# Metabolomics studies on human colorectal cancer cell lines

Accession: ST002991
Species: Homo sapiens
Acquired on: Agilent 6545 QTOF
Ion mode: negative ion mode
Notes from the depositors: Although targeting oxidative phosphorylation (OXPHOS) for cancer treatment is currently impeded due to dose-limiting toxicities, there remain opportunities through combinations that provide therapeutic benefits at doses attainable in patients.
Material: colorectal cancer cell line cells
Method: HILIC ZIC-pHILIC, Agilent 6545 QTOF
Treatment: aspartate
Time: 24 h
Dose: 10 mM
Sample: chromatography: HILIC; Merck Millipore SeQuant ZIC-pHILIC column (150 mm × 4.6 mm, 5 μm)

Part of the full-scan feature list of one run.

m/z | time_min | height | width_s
156.945 | 26.86 | 2.3e3 | 22
426.578 | 26.86 | 2.1e3 | 34
487.877 | 26.87 | 5.5e3 | 128
352.870 | 26.87 | 2.1e3 | 34
196.903 | 26.88 | 2.2e3 | 7
165.036 | 26.89 | 3.4e3 | 143
197.958 | 26.93 | 3.4e3 | 16
198.955 | 26.94 | 9.6e3 | 39
326.031 | 26.94 | 3.3e3 | 17
238.146 | 26.94 | 2.7e3 | 43
198.969 | 26.95 | 6.8e3 | 11
389.914 | 26.95 | 2.8e3 | 4
121.044 | 26.95 | 2.3e3 | 117
208.042 | 26.96 | 3.6e3 | 129
335.040 | 26.96 | 3.5e3 | 23
589.879 | 26.96 | 2.2e3 | 6
208.025 | 26.97 | 6.7e3 | 135
390.911 | 26.98 | 2.6e3 | 7
121.029 | 26.99 | 3.7e3 | 133
241.964 | 27.00 | 2.5e3 | 28
417.095 | 27.02 | 9.4e3 | 10
302.932 | 27.03 | 2.0e3 | 5
253.018 | 27.04 | 8.4e3 | 161
198.969 | 27.04 | 6.7e3 | 3
164.035 | 27.07 | 9.1e3 | 195
411.112 | 27.07 | 6.7e3 | 5
252.998 | 27.08 | 6.9e3 | 146
330.922 | 27.08 | 2.8e3 | 43
293.897 | 27.09 | 2.1e3 | 12
234.922 | 27.09 | 2.0e3 | 16
546.842 | 27.11 | 2.0e3 | 111
268.009 | 27.12 | 3.0e3 | 194
622.820 | 27.12 | 2.4e3 | 99
488.876 | 27.13 | 3.5e3 | 130
416.087 | 27.13 | 2.5e3 | 83
235.007 | 27.13 | 2.4e3 | 133
78.978 | 27.13 | 2.1e3 | 22
196.908 | 27.14 | 2.4e3 | 11
198.959 | 27.15 | 9.3e3 | 5
336.919 | 27.15 | 3.0e3 | 10
198.969 | 27.16 | 6.5e3 | 7
418.098 | 27.16 | 2.7e3 | 18
273.884 | 27.16 | 1.9e3 | 24
544.844 | 27.18 | 5.9e3 | 114
251.030 | 27.22 | 3.6e3 | 101
326.032 | 27.22 | 3.4e3 | 3
426.100 | 27.22 | 2.4e3 | 10
251.049 | 27.22 | 2.1e3 | 84
347.125 | 27.23 | 2.0e3 | 48
389.914 | 27.24 | 3.0e3 | 14
376.029 | 27.24 | 2.0e3 | 127
389.890 | 27.25 | 6.7e3 | 151
667.828 | 27.25 | 2.4e3 | 96
334.543 | 27.27 | 3.2e3 | 54
566.847 | 27.27 | 2.1e3 | 107
344.041 | 27.29 | 6.9e3 | 143
468.891 | 27.29 | 2.1e3 | 23
391.092 | 27.30 | 2.7e3 | 135
274.912 | 27.31 | 2.9e3 | 7
390.910 | 27.31 | 2.7e3 | 5
174.971 | 27.31 | 2.2e3 | 9
334.565 | 27.31 | 2.2e3 | 7
603.987 | 27.32 | 2.3e3 | 13
164.051 | 27.33 | 5.0e3 | 165
326.030 | 27.34 | 3.6e3 | 9
409.901 | 27.35 | 7.9e3 | 163
410.900 | 27.36 | 4.3e3 | 138
336.917 | 27.36 | 3.2e3 | 4
565.853 | 27.36 | 2.6e3 | 106
466.892 | 27.38 | 7.5e3 | 45
344.063 | 27.38 | 3.5e3 | 9
589.879 | 27.38 | 2.0e3 | 12
426.078 | 27.39 | 4.3e3 | 92
334.859 | 27.39 | 2.5e3 | 107
426.100 | 27.40 | 3.0e3 | 15
347.102 | 27.42 | 3.8e3 | 137
467.892 | 27.42 | 2.4e3 | 43
326.051 | 27.42 | 2.1e3 | 4
956.970 | 27.42 | 2.0e3 | 100
640.832 | 27.43 | 7.3e3 | 114
306.096 | 27.43 | 1.9e3 | 24
436.109 | 27.44 | 6.1e3 | 5
334.547 | 27.45 | 3.0e3 | 4
564.855 | 27.47 | 9.0e3 | 117
335.039 | 27.47 | 3.4e3 | 21
337.898 | 27.49 | 2.2e3 | 60
326.035 | 27.51 | 3.1e3 | 4
642.830 | 27.51 | 2.8e3 | 104
434.098 | 27.53 | 6.3e3 | 106
189.047 | 27.53 | 2.8e3 | 25
544.869 | 27.55 | 2.9e3 | 8
199.954 | 27.55 | 2.7e3 | 7
272.901 | 27.56 | 3.1e3 | 34
325.538 | 27.56 | 2.6e3 | 31
293.899 | 27.56 | 2.5e3 | 29
718.808 | 27.56 | 2.1e3 | 51
336.918 | 27.59 | 4.1e3 | 23
196.904 | 27.59 | 3.5e3 | 8
641.831 | 27.59 | 2.8e3 | 109
224.019 | 27.59 | 2.4e3 | 70
362.055 | 27.59 | 2.0e3 | 57
306.096 | 27.60 | 2.0e3 | 30
312.548 | 27.60 | 2.0e3 | 94
466.892 | 27.61 | 6.5e3 | 21
198.969 | 27.61 | 5.5e3 | 6
467.867 | 27.62 | 4.5e3 | 118
329.091 | 27.62 | 2.8e3 | 89
294.896 | 27.62 | 2.3e3 | 5
666.856 | 27.62 | 2.1e3 | 9
468.890 | 27.62 | 2.0e3 | 22
334.564 | 27.64 | 2.6e3 | 26
128.035 | 27.64 | 2.3e3 | 30
410.921 | 27.64 | 2.1e3 | 9
352.868 | 27.65 | 2.2e3 | 28
197.974 | 27.66 | 2.2e3 | 14
436.109 | 27.67 | 6.2e3 | 10
326.035 | 27.67 | 4.4e3 | 9
510.900 | 27.67 | 2.1e3 | 9
414.877 | 27.68 | 2.6e3 | 30
373.081 | 27.69 | 2.7e3 | 116
325.537 | 27.69 | 2.6e3 | 9
335.038 | 27.70 | 3.4e3 | 15
233.039 | 27.70 | 3.1e3 | 110
242.103 | 27.71 | 2.4e3 | 43
326.051 | 27.71 | 2.2e3 | 5
198.957 | 27.73 | 9.5e3 | 18
146.040 | 27.73 | 3.9e3 | 258
370.876 | 27.73 | 3.9e3 | 14
234.922 | 27.74 | 3.0e3 | 21
335.900 | 27.74 | 2.4e3 | 49
487.899 | 27.76 | 2.5e3 | 8
239.157 | 27.77 | 8.3e3 | 138
418.099 | 27.77 | 3.0e3 | 5
451.076 | 27.77 | 2.8e3 | 59
396.864 | 27.78 | 4.1e3 | 56
303.543 | 27.78 | 2.7e3 | 46
437.088 | 27.78 | 2.7e3 | 91
413.098 | 27.79 | 3.5e3 | 81
474.842 | 27.79 | 3.0e3 | 51
272.901 | 27.79 | 3.0e3 | 6
325.541 | 27.79 | 2.6e3 | 9
396.887 | 27.79 | 2.2e3 | 21
60.994 | 27.79 | 2.0e3 | 63
233.020 | 27.80 | 6.1e3 | 108
344.062 | 27.82 | 4.0e3 | 32
325.046 | 27.82 | 2.4e3 | 57
693.970 | 27.82 | 2.0e3 | 20
334.543 | 27.83 | 3.7e3 | 41
189.046 | 27.83 | 2.6e3 | 11
417.574 | 27.83 | 2.0e3 | 36
437.092 | 27.84 | 2.1e3 | 6
334.546 | 27.85 | 3.2e3 | 5
640.858 | 27.85 | 2.8e3 | 5
414.874 | 27.85 | 2.7e3 | 26
544.870 | 27.85 | 2.5e3 | 14
188.092 | 27.86 | 3.4e3 | 51
412.091 | 27.88 | 7.0e3 | 61
326.034 | 27.88 | 4.1e3 | 35
238.146 | 27.88 | 4.0e3 | 58
426.578 | 27.88 | 2.6e3 | 56
352.863 | 27.89 | 3.1e3 | 10
257.924 | 27.89 | 2.5e3 | 66
156.959 | 27.91 | 3.8e3 | 17
191.036 | 27.91 | 2.3e3 | 18
306.076 | 27.92 | 4.0e3 | 53
489.090 | 27.92 | 2.3e3 | 33
366.925 | 27.92 | 2.2e3 | 61
260.129 | 27.93 | 2.0e3 | 50
272.902 | 27.94 | 2.9e3 | 24
197.974 | 27.94 | 2.0e3 | 25
489.065 | 27.95 | 4.1e3 | 63
325.537 | 27.95 | 2.5e3 | 16
189.031 | 27.96 | 4.8e3 | 94
335.037 | 27.96 | 4.1e3 | 12
303.545 | 27.96 | 3.0e3 | 20
311.904 | 27.97 | 2.4e3 | 12
234.939 | 27.98 | 3.0e3 | 11
262.143 | 28.02 | 2.5e3 | 29
288.971 | 28.03 | 2.8e3 | 149
144.060 | 28.03 | 2.3e3 | 69
293.175 | 28.03 | 2.0e3 | 27
147.029 | 28.05 | 2.5e3 | 53
138.937 | 28.05 | 2.1e3 | 13
78.978 | 28.09 | 2.7e3 | 53
176.911 | 28.10 | 2.0e3 | 26
102.056 | 28.11 | 2.1e3 | 49
352.881 | 28.13 | 2.0e3 | 4
370.872 | 28.14 | 4.0e3 | 5
412.113 | 28.14 | 2.6e3 | 5
370.891 | 28.15 | 2.6e3 | 7
294.908 | 28.16 | 3.3e3 | 4
120.053 | 28.22 | 5.3e3 | 24
255.231 | 28.22 | 2.0e3 | 11
249.994 | 28.24 | 2.5e3 | 9
293.911 | 28.26 | 3.2e3 | 28
352.858 | 28.29 | 3.6e3 | 22
196.920 | 28.29 | 2.8e3 | 24
240.142 | 28.31 | 3.1e3 | 88
272.899 | 28.32 | 2.2e3 | 5
235.007 | 28.35 | 2.0e3 | 49
